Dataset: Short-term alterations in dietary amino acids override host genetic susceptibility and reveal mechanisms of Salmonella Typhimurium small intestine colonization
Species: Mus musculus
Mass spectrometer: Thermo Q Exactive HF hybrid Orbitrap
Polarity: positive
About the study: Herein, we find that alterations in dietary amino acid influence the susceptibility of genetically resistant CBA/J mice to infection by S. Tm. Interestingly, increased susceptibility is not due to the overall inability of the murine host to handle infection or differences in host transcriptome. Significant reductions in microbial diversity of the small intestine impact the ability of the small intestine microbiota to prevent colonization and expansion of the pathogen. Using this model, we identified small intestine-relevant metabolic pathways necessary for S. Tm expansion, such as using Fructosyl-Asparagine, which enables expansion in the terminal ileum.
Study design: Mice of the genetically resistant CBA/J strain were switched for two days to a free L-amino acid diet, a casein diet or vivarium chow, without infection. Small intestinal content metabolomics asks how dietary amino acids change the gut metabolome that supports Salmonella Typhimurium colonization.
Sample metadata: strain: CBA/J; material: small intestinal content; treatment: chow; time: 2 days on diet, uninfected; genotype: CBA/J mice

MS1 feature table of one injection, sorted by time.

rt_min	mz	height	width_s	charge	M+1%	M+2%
1.56	483.3510	4.4e5	5	-	-	-
1.56	220.1697	4.3e5	3	-	-	-
1.56	384.2743	4.2e5	4	-	-	-
1.56	612.4103	4.1e5	3	-	-	-
1.56	277.2162	3.8e5	4	-	-	-
1.56	114.0913	5.6e5	4	-	-	-
1.56	454.3526	4.5e5	4	-	-	-
1.56	537.3284	4.4e5	4	-	-	-
1.56	334.2374	3.7e5	3	-	-	-
1.56	516.3006	2.0e6	4	1	23	-
1.56	587.3725	1.7e6	4	1	43	-
1.56	393.2035	5.0e5	3	-	-	-
1.56	444.2955	5.0e5	4	-	-	-
1.56	578.3357	4.3e5	4	-	-	-
1.57	534.3094	2.6e6	4	1	30	-
1.57	189.1486	4.9e5	4	-	-	-
1.57	155.1543	4.0e5	4	-	-	-
1.57	100.0758	3.1e6	4	-	-	-
1.57	529.2940	1.6e6	5	-	-	-
1.57	536.3252	1.3e6	4	-	-	-
1.57	570.3460	6.9e5	4	1	36	-
1.57	481.2812	6.0e5	3	-	-	-
1.57	490.1423	4.2e5	4	-	-	-
1.57	568.3398	4.1e5	4	-	-	-
1.57	739.3940	3.8e5	2	-	-	-
1.58	998.5888	8.4e5	3	-	-	-
1.58	418.3316	6.6e5	4	-	-	-
1.58	556.3301	8.8e5	5	-	-	-
1.58	462.2671	4.6e5	2	1	43	-
1.59	400.2692	4.3e5	5	-	-	-
1.59	997.5850	1.5e6	3	-	-	-
1.59	466.2789	7.9e5	4	-	-	-
1.59	573.3568	7.0e5	6	1	45	-
1.59	438.2850	5.3e5	5	-	-	-
1.59	397.1791	1.4e6	5	1	21	-
1.59	516.2809	8.0e5	5	-	-	-
1.60	995.5690	6.7e5	5	-	-	-
1.60	129.3305	4.0e5	5	-	-	-
1.60	999.6006	3.2e6	4	1	64	-
1.60	234.1488	6.1e5	6	-	-	-
1.60	650.3897	3.8e5	5	-	-	-
1.61	402.2849	6.1e5	5	-	-	-
1.61	519.3265	2.4e6	6	1	22	-
1.61	74.0964	2.0e6	2	-	-	-
1.61	575.3723	5.7e5	4	-	-	-
1.61	478.2625	4.1e5	7	-	-	-
1.61	126.0219	3.9e5	5	-	-	-
1.62	580.3513	2.8e6	5	1	34	-
1.62	515.2869	1.1e6	6	-	-	-
1.62	1001.6065	7.1e5	4	-	-	-
1.62	499.3199	4.3e5	4	-	-	-
1.62	996.5725	4.1e5	5	-	-	-
1.63	100.0758	2.2e6	2	-	-	-
1.63	247.1080	2.8e6	2	-	-	-
1.63	533.3159	1.2e6	6	-	-	-
1.63	1013.5792	7.2e5	4	1	69	-
1.65	559.3409	7.3e5	6	1	31	-
1.66	503.3146	1.5e6	9	1	26	-
1.66	522.2860	6.7e5	9	-	-	-
1.69	100.0758	2.2e6	6	-	-	-
1.70	536.2650	4.6e5	9	1	32	-
1.74	392.2177	4.8e5	10	-	-	-
1.76	74.0964	3.1e6	9	-	-	-
1.76	459.1284	5.8e5	6	1	27	-
1.76	437.2645	5.0e5	7	-	-	-
1.77	325.1505	1.1e6	5	1	17	-
1.77	577.3734	2.8e6	5	1	37	9
1.77	594.3999	1.9e6	4	1	35	-
1.79	484.3632	7.1e5	6	-	-	-
1.80	144.9822	3.9e5	10	-	-	-
1.80	130.1591	2.6e6	2	-	-	-
1.80	97.0398	2.0e6	1	-	-	-
1.80	598.4312	1.9e6	4	1	35	8
1.80	86.8240	6.9e5	4	-	-	-
1.80	345.6645	4.8e5	4	-	-	-
1.80	348.9434	4.5e5	4	-	-	-
1.80	86.8232	1.3e6	4	-	-	-
1.80	92.0372	8.0e5	34	-	-	-
1.80	503.2864	4.5e5	5	-	-	-
1.80	346.2922	4.4e5	4	-	-	-
1.80	227.1278	3.8e5	6	-	-	-
1.81	74.0964	3.1e6	3	-	-	-
1.81	494.3475	8.5e5	5	1	30	-
1.82	130.1591	3.3e6	2	1	9	-
1.82	534.3458	7.3e5	4	1	30	12
1.82	324.2168	3.8e5	4	-	-	-
1.82	97.0398	2.8e6	4	1	6	-
1.83	612.4105	4.6e5	4	1	34	-
1.83	589.3230	4.2e5	4	-	-	-
1.83	458.3474	5.4e5	4	1	25	-
1.83	379.1684	4.3e5	6	-	-	-
1.84	482.3475	3.0e6	4	1	31	6
1.84	466.3163	2.5e6	4	1	29	-
1.84	410.1743	7.3e5	4	1	23	-
1.84	345.1808	5.9e5	4	1	20	-
1.84	546.2730	4.2e5	3	-	-	-
1.84	628.4053	3.8e5	4	1	34	-
1.84	74.0964	2.9e6	2	-	-	-
1.84	248.1142	2.3e6	5	1	12	6
1.84	208.0605	1.5e6	4	1	12	-
1.84	442.3525	7.0e5	4	1	32	-
1.84	162.0550	5.7e5	4	-	-	-
1.84	382.2587	4.7e5	4	1	34	-
1.84	417.2018	4.4e5	9	-	-	-
1.84	303.1550	4.3e5	4	-	-	-
1.85	643.2796	1.2e6	3	1	39	-
1.85	228.0911	4.5e5	4	-	-	-
1.85	430.3162	2.1e6	4	1	23	-
1.85	396.1712	1.4e6	4	-	-	-
1.85	711.4215	6.9e5	3	1	43	-
1.86	246.1018	3.1e6	4	-	-	-
1.86	492.2024	1.9e6	3	-	-	-
1.86	515.1907	1.7e6	4	1	27	10
1.86	291.1453	9.5e5	5	1	11	-
1.86	292.1657	9.3e5	6	1	16	-
1.86	548.3251	8.1e5	7	1	36	-
1.86	297.1444	7.9e5	4	1	19	-
1.86	376.1865	7.7e5	5	1	25	-
1.86	269.0898	1.3e6	5	-	-	-
1.86	155.1543	9.3e5	3	1	12	-
1.86	230.1009	6.8e5	4	-	-	-
1.87	266.1023	4.8e5	6	1	20	-
1.88	194.1541	3.9e5	4	-	-	-
1.88	381.1478	3.8e5	5	1	31	-
1.88	428.3007	1.6e6	5	1	22	-
1.89	168.0768	4.0e5	6	-	-	-
1.91	300.2016	1.1e6	8	-	-	-
1.91	256.1754	1.0e6	8	1	12	-
1.91	239.1490	2.6e6	8	1	10	-
1.91	344.2278	6.4e5	8	1	14	-
1.93	388.2539	4.4e5	9	1	21	-
1.93	283.1751	4.1e5	7	1	19	-
1.93	74.0964	3.0e6	29	-	-	-
1.95	438.2850	9.6e5	7	1	28	6
1.95	212.1493	7.9e5	7	-	-	-
1.95	257.1495	4.3e5	6	1	17	-
1.96	480.3319	5.3e5	7	1	29	-
1.96	493.2633	9.6e5	6	1	23	-
1.96	516.3387	5.8e5	9	1	21	-
1.96	614.4262	5.0e5	7	-	-	-
1.96	468.3320	3.8e5	19	-	-	-
1.97	331.1499	4.2e5	7	-	-	-
1.99	593.3335	7.2e5	25	-	-	-
1.99	362.1744	6.9e5	6	-	-	-
2.00	168.1231	5.8e5	7	-	-	-
2.01	151.0966	1.8e6	7	1	7	-
2.02	257.1132	4.8e5	10	-	-	-
2.02	575.3360	1.3e6	10	1	30	5
2.02	79.0215	1.6e6	6	-	-	-
2.03	400.2693	1.1e6	8	-	-	-
2.03	248.1030	7.2e5	9	1	11	-
2.04	456.1687	9.1e5	8	1	25	-
2.04	232.1180	5.1e5	5	1	12	-
2.05	591.3176	6.1e5	13	1	36	-
2.06	529.2942	9.9e5	12	-	-	-
2.06	470.2320	6.2e5	6	-	-	-
2.06	623.2823	1.8e6	8	-	-	-
2.08	121.0396	2.3e6	6	1	7	-
2.08	624.2858	6.1e5	7	1	23	-
2.09	139.0503	2.1e6	6	-	-	-
2.09	517.3213	5.2e5	8	-	-	-
2.10	516.3004	1.3e6	12	1	23	5
2.10	572.2337	4.8e5	8	1	39	-
2.11	498.2884	3.3e6	14	1	28	4
2.11	534.3095	1.8e6	12	1	29	3
2.11	342.2023	1.8e6	13	1	18	-
2.11	522.3556	1.6e6	13	1	34	5
2.11	536.3252	8.4e5	15	1	37	-
2.11	544.3116	6.3e5	10	-	-	-
2.11	648.3740	4.9e5	10	1	39	-
2.11	297.1445	1.3e6	6	1	19	-
2.12	418.3315	4.1e5	11	-	-	-
2.14	453.2595	4.7e5	8	-	-	-
2.14	350.1709	4.6e5	7	-	-	-
2.15	514.3026	7.5e5	11	-	-	-
2.15	317.1343	5.0e5	8	-	-	-
2.16	413.1741	1.3e6	7	-	-	-
2.16	122.0964	7.8e5	9	-	-	-
2.16	513.2995	2.5e6	11	-	-	-
2.16	305.1607	5.4e5	11	-	-	-
2.17	147.0441	3.4e6	6	-	-	-
2.17	524.3711	7.7e5	12	-	-	-
2.17	222.0762	1.9e6	6	-	-	-
2.17	116.0705	6.6e5	29	-	-	-
2.17	316.1867	5.7e5	7	-	-	-
2.19	410.2536	4.6e5	9	-	-	-
2.19	266.1023	3.9e5	7	-	-	-
2.19	497.3432	1.9e6	12	1	16	3
2.19	335.1713	5.5e5	11	1	19	-
2.20	220.1181	4.6e5	5	-	-	-
2.22	518.3245	3.8e5	7	-	-	-
2.23	539.3230	4.0e5	19	-	-	-
2.23	402.2850	1.7e6	9	1	22	-
2.23	417.1179	1.2e6	12	1	23	-
2.23	447.1285	5.7e5	13	-	-	-
2.23	514.2660	4.0e5	9	-	-	-
2.23	587.3724	1.3e6	13	-	-	-
2.23	116.0705	5.3e5	2	-	-	-
2.23	997.5854	3.8e5	9	1	62	-
2.24	478.2927	8.5e5	13	-	-	-
